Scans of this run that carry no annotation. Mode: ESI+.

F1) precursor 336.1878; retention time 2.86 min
above 50% of base peak: 120.0804 / 274.1488. 15-50%: 110.0721 / 129.1015 / 130.9998 / 136.0759 / 151.0069 / 190.1254 / 199.0751 / 211.0730 / 219.1145 / 225.0905 / 257.0850 / 292.1580.

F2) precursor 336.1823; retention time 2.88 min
above 50% of base peak: 336.1800. 15-50%: 190.1243. below 15%: 133.0699 / 137.0607 / 138.0568 / 178.0829 / 232.1312 / 246.1503 / 274.1431 / 275.0494 / 279.0280 / 289.1251 / 292.1548.

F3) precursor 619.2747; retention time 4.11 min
above 50% of base peak: 540.0049. 15-50%: 393.9694 / 455.9889 / 475.9928 / 477.9889 / 558.0149. below 15%: 125.9910 / 204.9737 / 267.9405 / 269.9345 / 287.9505 / 289.9453 / 290.9263 / 291.9398 / 311.9468 / 329.9602 / 331.9541 / 349.9669 / 351.9601 / 353.9560 / 373.9636 / 395.9676 / 413.9783 / 415.9730 / 457.9828 / 494.0050 / 541.0070 / 559.0244.

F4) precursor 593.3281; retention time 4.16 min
above 50% of base peak: 470.2649. 15-50%: 345.1815 / 471.2671. below 15%: 166.0885 / 180.1005 / 343.1663 / 344.1726 / 346.1828 / 452.2182 / 468.2528 / 472.2707 / 593.3289.

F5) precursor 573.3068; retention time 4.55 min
above 50% of base peak: 255.1855. 15-50%: 241.1699 / 243.1869 / 256.1891 / 555.2972 / 573.3037. below 15%: 120.0808 / 123.0411 / 148.0752 / 197.0789 / 211.1292 / 213.1408 / 225.1405 / 227.1525 / 229.1688 / 239.1521 / 242.1745 / 254.1767 / 255.1442 / 287.1382 / 313.1172 / 374.2257 / 375.2313 / 389.2469 / 390.2489 / 541.2839 / 542.2922 / 556.2991.

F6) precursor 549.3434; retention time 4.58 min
above 50% of base peak: 299.1758 / 300.1824. 15-50%: 301.1883 / 424.2580 / 425.2656 / 549.3398. below 15%: 81.0705 / 85.0337 / 97.0634 / 123.0397 / 137.0571 / 147.0439 / 183.0981 / 211.0952 / 259.1509 / 267.1423 / 313.1117 / 396.1469 / 396.1871 / 426.2646 / 427.2711 / 547.3060.

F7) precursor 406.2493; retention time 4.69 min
above 50% of base peak: 255.1858. 15-50%: 164.0684 / 243.1855 / 244.1874 / 256.1892 / 406.2447. below 15%: 81.0699 / 137.0219 / 139.0095 / 146.0554 / 157.0205 / 201.0643 / 225.1378 / 226.1448 / 227.1565 / 241.1711 / 388.2344 / 389.2455 / 404.2781.

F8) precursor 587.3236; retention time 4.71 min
above 50% of base peak: 255.1864. 15-50%: 243.1866 / 256.1903 / 555.2972 / 556.3000. below 15%: 137.0600 / 198.0755 / 225.1357 / 239.1554 / 240.1618 / 241.1692 / 242.1768 / 244.1852 / 254.1758 / 313.1187 / 388.2467 / 389.2443 / 587.3281.

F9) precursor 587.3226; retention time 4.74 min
above 50% of base peak: 255.1866 / 555.2962. 15-50%: 256.1898 / 556.2986. below 15%: 137.0595 / 148.0710 / 197.0760 / 209.0767 / 225.0600 / 237.1036 / 239.1492 / 243.1864 / 244.1921 / 254.1770 / 313.1210 / 314.1226 / 347.1453 / 355.1775 / 388.2381 / 389.2451 / 558.0178 / 585.2849 / 587.3217.

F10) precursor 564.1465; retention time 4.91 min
above 50% of base peak: 505.1326 / 564.1454. 15-50%: 506.1352. below 15%: 123.0825 / 130.9997 / 203.1083 / 251.1262 / 267.1201 / 295.1168 / 323.1452 / 446.1254 / 465.3331 / 504.1360 / 507.1406 / 561.3030 / 562.1464.

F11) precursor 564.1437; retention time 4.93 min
above 50% of base peak: 564.1473. 15-50%: 505.1312. below 15%: 123.0421 / 137.0553 / 138.0658 / 139.0719 / 151.0065 / 153.0546 / 195.1006 / 250.1768 / 253.1018 / 256.1921 / 289.0907 / 339.1398 / 503.1469 / 506.1339 / 561.3001.

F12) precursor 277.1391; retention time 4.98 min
above 50% of base peak: 201.0459. 15-50%: 173.0531 / 219.0585. below 15%: 117.0681 / 123.0010 / 129.0745 / 131.0011 / 138.0908 / 139.0074 / 144.0797 / 154.0659 / 171.0934 / 175.1116 / 199.0889 / 201.0061 / 202.0487 / 220.0622 / 277.1412.

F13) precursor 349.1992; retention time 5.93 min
above 50% of base peak: 349.1974. below 15%: 98.9777 / 117.0699 / 123.0416 / 131.0871 / 139.0082 / 177.1294 / 293.1378 / 347.2169.

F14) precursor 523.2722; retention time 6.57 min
above 50% of base peak: 523.2728. below 15%: 121.1013 / 123.0396 / 179.1017 / 237.1077 / 307.1565 / 333.1702 / 393.2360 / 449.2511 / 451.2204 / 464.2646 / 465.3332 / 479.2963 / 481.3301 / 495.2816 / 505.2588 / 508.2242.

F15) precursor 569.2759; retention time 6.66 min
above 50% of base peak: 569.2758. below 15%: 123.0413 / 123.0830 / 137.0570 / 177.0893 / 209.0792 / 237.1107 / 249.1103 / 251.1272 / 253.1046 / 269.1280 / 303.1723 / 309.1374 / 383.2042 / 497.2914 / 498.2963 / 509.2613 / 510.2754 / 523.2415 / 541.2817.

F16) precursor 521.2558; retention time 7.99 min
above 50% of base peak: 521.2562. below 15%: 195.1018 / 209.0786 / 221.1111 / 237.1129 / 255.1180 / 271.1163 / 335.1872 / 462.2447 / 519.2618.

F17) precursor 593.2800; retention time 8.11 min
above 50% of base peak: 593.2756. 15-50%: 533.2543. below 15%: 123.0407 / 123.0811 / 138.0643 / 175.0299 / 181.0455 / 181.0851 / 193.0837 / 197.0806 / 311.1469 / 323.1499 / 534.2564 / 535.2834 / 562.2509 / 591.4604.

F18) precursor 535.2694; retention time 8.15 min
above 50% of base peak: 535.2707. below 15%: 123.0425 / 151.0421 / 173.0164 / 181.0818 / 193.0805 / 195.1014 / 197.0795 / 205.0845 / 209.0762 / 221.1141 / 223.0956 / 235.1316 / 237.1089 / 251.1328 / 255.1198 / 277.1432 / 285.1298 / 295.1549 / 343.1691 / 365.1611 / 447.2234 / 463.2878 / 476.2617 / 477.2599 / 507.2824 / 508.2734 / 533.3834.

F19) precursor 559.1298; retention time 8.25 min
above 50% of base peak: 559.1312. 15-50%: 181.0841. below 15%: 123.0426 / 137.0579 / 139.0769 / 165.0530 / 195.0998 / 205.0818 / 208.0775 / 209.0808 / 225.0462 / 237.1113 / 239.1277 / 253.1441 / 255.1186 / 269.1306 / 279.1154 / 295.1609 / 311.1448 / 312.1545 / 367.2101 / 385.1829 / 487.3745 / 556.3262 / 557.2560 / 557.4185.

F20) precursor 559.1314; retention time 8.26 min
above 50% of base peak: 559.1306. below 15%: 79.0510 / 123.0422 / 179.0683 / 179.1096 / 181.0866 / 195.0998 / 211.0933 / 221.1189 / 223.0866 / 237.1122 / 239.1235 / 255.1239 / 271.1142 / 295.1465 / 300.0685 / 309.1318 / 311.1428 / 311.1743 / 312.1903 / 329.1639 / 557.2938.

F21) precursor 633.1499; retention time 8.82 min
above 50% of base peak: 633.1507. below 15%: 123.0407 / 137.0579 / 165.0869 / 181.0864 / 182.0936 / 193.0817 / 197.0775 / 205.0469 / 207.0642 / 209.0780 / 211.0967 / 223.0964 / 237.1088 / 239.0916 / 267.1173 / 269.1359 / 283.1206 / 295.1168 / 295.1507 / 323.1486 / 325.1713 / 329.1583 / 331.1615 / 337.1698 / 379.1838 / 631.3239 / 631.4668.

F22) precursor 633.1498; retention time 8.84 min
above 50% of base peak: 633.1498. below 15%: 121.0614 / 123.0413 / 137.0586 / 138.0648 / 158.9613 / 181.0855 / 183.0679 / 184.8857 / 195.1001 / 197.0788 / 209.0788 / 223.1013 / 235.1325 / 237.1136 / 253.1439 / 255.1192 / 267.1229 / 279.1617 / 295.1492 / 297.1295 / 311.1469 / 313.1657 / 325.1624 / 329.1605 / 343.1750 / 631.3357 / 631.3635.

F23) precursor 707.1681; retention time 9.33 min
above 50% of base peak: 707.1672. below 15%: 123.0417 / 137.0594 / 165.0900 / 181.0828 / 183.0616 / 190.0970 / 195.0995 / 197.0784 / 200.9549 / 209.0801 / 211.0912 / 225.0821 / 237.1114 / 251.1271 / 255.1193 / 295.1521 / 311.1452 / 329.1564 / 343.1761 / 345.1521 / 357.0701 / 367.1768 / 369.1784 / 381.1933 / 385.1797 / 408.2064 / 705.3766.

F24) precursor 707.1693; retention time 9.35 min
above 50% of base peak: 707.1683. below 15%: 123.0408 / 137.0573 / 139.0764 / 181.0841 / 191.0297 / 197.0810 / 209.0770 / 211.0950 / 235.1346 / 237.1118 / 237.1463 / 251.1267 / 255.1220 / 267.1208 / 291.1206 / 295.1511 / 301.0569 / 311.1453 / 313.1602 / 323.1432 / 329.1612 / 356.0721 / 357.0650 / 357.1536 / 359.1733 / 363.1757 / 705.3804.

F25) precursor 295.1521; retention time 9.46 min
above 50% of base peak: 179.0679 / 237.1082. 15-50%: 195.0981 / 235.0928 / 293.1368 / 295.1514. below 15%: 90.9766 / 109.1010 / 123.0425 / 123.0816 / 133.1002 / 158.9653 / 163.0688 / 180.0725 / 181.0827 / 207.1017 / 221.1147 / 235.1280 / 238.1118 / 254.2800.

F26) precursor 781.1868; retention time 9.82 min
above 50% of base peak: 781.1874. below 15%: 123.0407 / 137.0561 / 158.9644 / 179.0675 / 181.0803 / 183.0637 / 195.0994 / 197.0807 / 209.0783 / 226.9545 / 237.1080 / 255.1197 / 269.1333 / 295.1529 / 309.1320 / 311.1475 / 313.1631 / 329.1522 / 341.1624 / 351.1752 / 355.0618 / 357.0690 / 383.1711 / 397.1824 / 425.2157 / 437.2137 / 439.2284.

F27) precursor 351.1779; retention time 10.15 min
above 50% of base peak: 235.0943 / 293.1347 / 351.1754. 15-50%: 121.0628 / 123.0414 / 163.0723 / 179.0675 / 181.0829 / 193.0823 / 223.0939 / 235.1294 / 237.1087 / 291.1224 / 291.1544 / 294.1396 / 349.1906. below 15%: 153.0525 / 209.0779 / 233.1142 / 249.1107 / 251.1239 / 261.1836 / 277.1414 / 291.1907 / 295.1162 / 295.1544 / 321.1656 / 349.2349.

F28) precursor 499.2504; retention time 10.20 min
above 50% of base peak: 123.0424 / 181.0834 / 237.1089. 15-50%: 121.0638 / 137.0568 / 177.0885 / 179.0697 / 179.1044 / 183.0650 / 193.0833 / 195.0988 / 197.0779 / 209.0793 / 223.0953 / 235.1296 / 238.1137 / 239.0890 / 251.1255 / 253.1033 / 255.1187 / 295.1523 / 309.1663 / 311.1455 / 337.1628 / 369.1890 / 497.2398 / 497.2701 / 499.2477.

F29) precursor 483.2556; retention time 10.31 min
above 50% of base peak: 123.0427 / 181.0836 / 195.1007 / 237.1095 / 295.1509. 15-50%: 121.0642 / 137.0570 / 163.0725 / 177.0895 / 179.0684 / 179.1056 / 183.0640 / 193.0848 / 197.0770 / 209.0800 / 221.1149 / 223.0951 / 235.1315 / 251.1274 / 255.1220 / 267.1209 / 293.1356 / 309.1299 / 351.1772 / 353.1890 / 481.2377 / 481.2710 / 483.2566.

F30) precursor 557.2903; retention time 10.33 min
above 50% of base peak: 123.0417 / 137.0574 / 181.0840 / 237.1103 / 295.1506. 15-50%: 153.0525 / 158.9638 / 179.0679 / 179.1064 / 183.0618 / 193.0842 / 195.1003 / 197.0779 / 209.0770 / 211.0946 / 223.0934 / 235.1315 / 239.1254 / 251.1246 / 253.1425 / 255.1205 / 267.1176 / 311.1461 / 351.1761 / 353.1940 / 369.1899 / 555.2866 / 557.2922.

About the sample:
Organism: Ceratotherium simum simum
Instrument: maXis
Study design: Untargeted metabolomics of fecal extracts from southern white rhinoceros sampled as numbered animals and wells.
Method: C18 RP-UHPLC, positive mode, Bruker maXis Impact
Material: feces
Extract: methanol
Title: SD Zoo - TheWilds - Maxis
MassIVE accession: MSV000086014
